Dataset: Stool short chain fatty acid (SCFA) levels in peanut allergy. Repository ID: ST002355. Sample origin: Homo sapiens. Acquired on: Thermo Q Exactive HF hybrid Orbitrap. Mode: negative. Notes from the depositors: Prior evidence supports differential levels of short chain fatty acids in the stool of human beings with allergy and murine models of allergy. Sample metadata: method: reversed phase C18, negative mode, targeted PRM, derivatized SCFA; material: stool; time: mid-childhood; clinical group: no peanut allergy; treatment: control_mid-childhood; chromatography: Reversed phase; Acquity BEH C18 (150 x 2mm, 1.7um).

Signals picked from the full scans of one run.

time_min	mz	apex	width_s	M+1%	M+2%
6.44	222.906	5.9e3	7	-	-
6.44	372.903	5.3e3	9	-	-
6.44	333.939	7.5e3	61	-	-
6.46	321.912	8.2e3	44	-	-
6.46	269.926	5.5e3	15	-	-
6.46	217.013	5.5e3	5	-	-
6.47	360.954	1.1e4	2	-	-
6.47	159.886	5.5e3	9	-	-
6.47	216.871	5.4e3	11	-	-
6.47	242.990	7.2e3	21	-	-
6.47	204.937	6.0e3	8	-	-
6.48	235.862	1.8e4	6	-	-
6.48	327.059	1.1e4	4	-	-
6.48	308.998	8.7e3	39	-	-
6.48	295.882	7.7e3	51	-	-
6.48	300.040	6.6e3	3	-	-
6.48	159.102	6.6e3	53	-	-
6.48	235.020	6.3e3	3	-	-
6.48	219.045	5.8e3	5	-	-
6.48	362.952	7.8e3	3	-	-
6.49	317.831	9.2e3	60	-	-
6.50	207.984	7.7e3	3	-	-
6.50	216.869	5.4e3	3	-	-
6.51	177.865	9.9e3	12	-	-
6.51	174.997	9.2e3	7	-	-
6.51	168.980	6.4e3	35	-	-
6.51	313.032	5.9e3	10	-	-
6.51	174.914	8.5e3	9	-	-
6.52	219.931	5.7e3	8	-	-
6.53	161.935	5.3e3	11	-	-
6.53	179.034	1.0e4	5	-	-
6.53	207.984	7.9e3	3	-	-
6.53	235.990	1.7e4	3	-	-
6.53	298.105	1.0e4	2	-	-
6.53	309.914	5.7e3	9	-	-
6.54	168.002	8.7e3	60	-	-
6.54	344.110	5.5e3	2	-	-
6.54	277.095	9.2e3	3	-	-
6.54	243.010	6.3e3	10	-	-
6.54	191.931	6.3e3	7	-	-
6.54	174.828	5.6e3	3	-	-
6.55	272.921	5.7e3	13	-	-
6.56	237.908	5.7e3	1	-	-
6.56	259.897	5.5e3	9	-	-
6.57	372.903	6.3e3	3	-	-
6.57	409.137	8.9e3	3	-	-
6.57	362.942	7.1e3	62	-	-
6.57	207.984	7.4e3	5	-	-
6.57	336.042	6.0e3	3	-	-
6.58	235.990	1.6e4	3	-	-
6.58	269.926	5.8e3	6	-	-
6.58	181.937	5.6e3	23	-	-
6.58	234.934	1.0e4	64	-	-
6.59	216.937	1.2e4	66	-	-
6.59	320.904	5.9e3	17	-	-
6.60	182.977	6.4e3	18	-	-
6.60	283.955	5.4e3	3	-	-
6.60	204.937	5.4e3	10	-	-
6.60	186.914	5.6e3	4	-	-
6.61	359.872	5.4e3	7	-	-
6.61	191.931	5.4e3	2	-	-
6.61	160.982	6.6e3	61	-	-
6.62	276.063	1.0e4	3	-	-
6.62	296.891	7.1e3	33	-	-
6.63	203.013	5.4e3	6	-	-
6.63	159.886	5.9e3	10	-	-
6.64	228.964	8.3e3	65	-	-
6.64	301.932	7.9e3	2	-	-
6.64	156.925	5.7e3	6	-	-
6.64	309.964	2.0e4	3	-	-
6.64	291.903	1.8e4	3	-	-
6.64	237.898	6.0e3	5	-	-
6.64	287.089	5.3e3	11	-	-
6.65	299.115	2.3e4	3	-	-
6.65	299.935	2.0e4	3	-	-
6.65	211.046	1.6e4	3	-	-
6.65	197.043	5.8e3	4	-	-
6.65	329.111	9.5e3	3	-	-
6.65	174.828	6.9e3	3	-	-
6.65	304.089	6.2e3	1	-	-
6.65	195.907	6.0e3	5	-	-
6.66	222.899	6.1e3	13	-	-
6.66	218.854	5.6e3	4	-	-
6.66	198.885	5.5e3	4	-	-
6.67	302.092	1.4e4	3	-	-
6.67	305.918	6.9e3	19	-	-
6.67	386.232	2.3e4	2	19	-
6.67	449.228	1.1e4	3	-	-
6.67	402.117	7.1e3	2	-	-
6.68	422.209	1.2e4	3	-	-
6.68	235.863	1.3e4	3	-	-
6.69	233.004	8.0e3	64	-	-
6.69	307.003	7.9e3	17	-	-
6.69	248.999	5.7e3	7	-	-
6.69	235.990	1.6e4	2	-	-
6.69	315.834	9.6e3	52	-	-
6.70	168.836	1.9e4	63	-	-
6.71	320.089	5.8e3	2	-	-
6.71	352.127	6.7e3	1	-	-
6.71	186.934	5.8e3	14	-	-
6.71	220.073	1.6e4	2	-	-
6.71	386.031	1.5e4	2	-	-
6.71	413.017	1.0e4	3	-	-
6.71	191.931	6.2e3	7	-	-
6.71	174.828	6.0e3	4	-	-
6.72	403.967	7.8e3	2	-	-
6.72	372.058	7.5e3	2	-	-
6.72	250.084	7.2e3	3	-	-
6.72	401.125	6.8e3	2	-	-
6.72	243.010	6.1e3	16	-	-
6.72	238.047	1.9e4	3	-	-
6.72	213.880	5.9e3	14	-	-
6.72	295.882	5.9e3	10	-	-
6.73	174.998	8.8e3	10	-	-
6.73	166.894	6.1e3	10	-	-
6.73	256.955	6.1e3	6	-	-
6.74	249.032	7.6e3	4	-	-
6.74	187.894	6.5e3	17	-	-
6.75	304.987	5.8e3	3	-	-
6.75	272.921	5.4e3	3	-	-
6.75	235.990	1.6e4	2	-	-
6.75	207.984	7.6e3	8	-	-
6.75	222.899	6.4e3	6	-	-
6.75	154.014	1.4e4	4	-	-
6.75	206.988	1.1e4	53	-	-
6.76	292.131	1.7e4	3	-	-
6.76	314.851	7.4e3	5	-	-
6.76	372.903	6.5e3	6	-	-
6.76	364.200	5.5e3	1	-	-
6.76	164.835	5.4e3	4	-	-
6.76	209.079	9.8e3	9	-	-
6.76	295.155	8.5e3	2	-	-
6.77	319.105	1.2e4	3	-	-
6.77	161.913	6.7e3	13	-	-
6.77	318.106	6.1e3	4	-	-
6.77	318.875	6.0e3	7	-	-
6.77	216.871	5.4e3	7	-	-
6.78	335.100	9.5e3	3	-	-
6.78	230.900	5.6e3	21	-	-
6.78	168.980	5.6e3	6	-	-
6.79	235.990	1.7e4	3	-	-
6.79	368.890	7.7e3	63	-	-
6.79	174.828	6.2e3	6	-	-
6.79	226.898	6.2e3	15	-	-
6.79	341.005	5.9e3	5	-	-
6.79	370.887	5.6e3	3	-	-
6.79	302.991	7.8e3	35	-	-
6.79	263.856	5.7e3	12	-	-
6.80	487.170	6.5e3	2	-	-
6.80	360.140	6.3e3	3	-	-
6.80	267.887	6.1e3	4	-	-
6.80	169.050	5.5e3	2	-	-
6.81	401.125	5.4e3	1	-	-
6.81	357.121	1.2e4	2	-	-
6.81	259.897	5.6e3	6	-	-
6.81	191.931	5.3e3	4	-	-
6.82	236.087	6.7e3	3	-	-
6.82	282.093	6.2e3	1	-	-
6.83	165.030	1.2e4	3	-	-
6.83	266.990	5.4e3	2	-	-
6.83	356.137	7.5e3	2	-	-
6.83	252.063	6.5e3	4	-	-
6.83	279.110	6.3e3	3	-	-
6.83	197.043	5.6e3	11	-	-
6.84	164.835	7.4e3	2	-	-
6.84	334.142	9.4e3	4	-	-
6.84	429.860	6.7e3	20	-	-
6.84	355.862	6.3e3	6	-	-
6.84	253.031	5.6e3	2	-	-
6.85	278.115	1.3e4	3	-	-
6.85	176.817	2.1e4	10	-	-
6.85	176.952	9.0e3	14	-	-
6.85	233.068	5.6e3	2	-	-
6.86	324.084	1.2e4	3	-	-
6.86	322.887	1.0e4	34	-	-
6.86	307.003	9.3e3	8	-	-
6.86	177.040	8.5e3	10	-	-
6.86	237.898	6.7e3	8	-	-
6.86	236.759	1.0e4	3	-	-
6.86	288.937	8.0e3	4	-	-
6.86	318.875	7.4e3	3	-	-
6.86	165.055	6.6e3	1	-	-
6.87	236.999	1.5e4	3	-	-
6.87	257.026	1.2e4	36	-	-
6.87	381.020	1.0e4	19	-	-
6.87	173.023	1.4e4	52	-	-
6.87	186.888	1.1e4	19	-	-
6.87	235.003	9.4e3	2	-	-
6.87	173.003	7.4e3	22	-	-
6.87	287.033	7.2e3	12	-	-
6.87	332.922	6.3e3	3	-	-
6.88	235.991	1.8e4	7	-	-
6.88	190.947	1.7e4	5	-	-
6.88	239.015	1.2e4	8	-	-
6.88	334.998	1.0e4	6	-	-
6.88	290.991	9.0e3	3	-	-
6.88	234.761	2.3e4	10	-	-
6.88	293.031	1.5e4	2	-	-
6.88	192.890	1.5e4	21	-	-
6.89	494.002	1.6e4	2	-	-
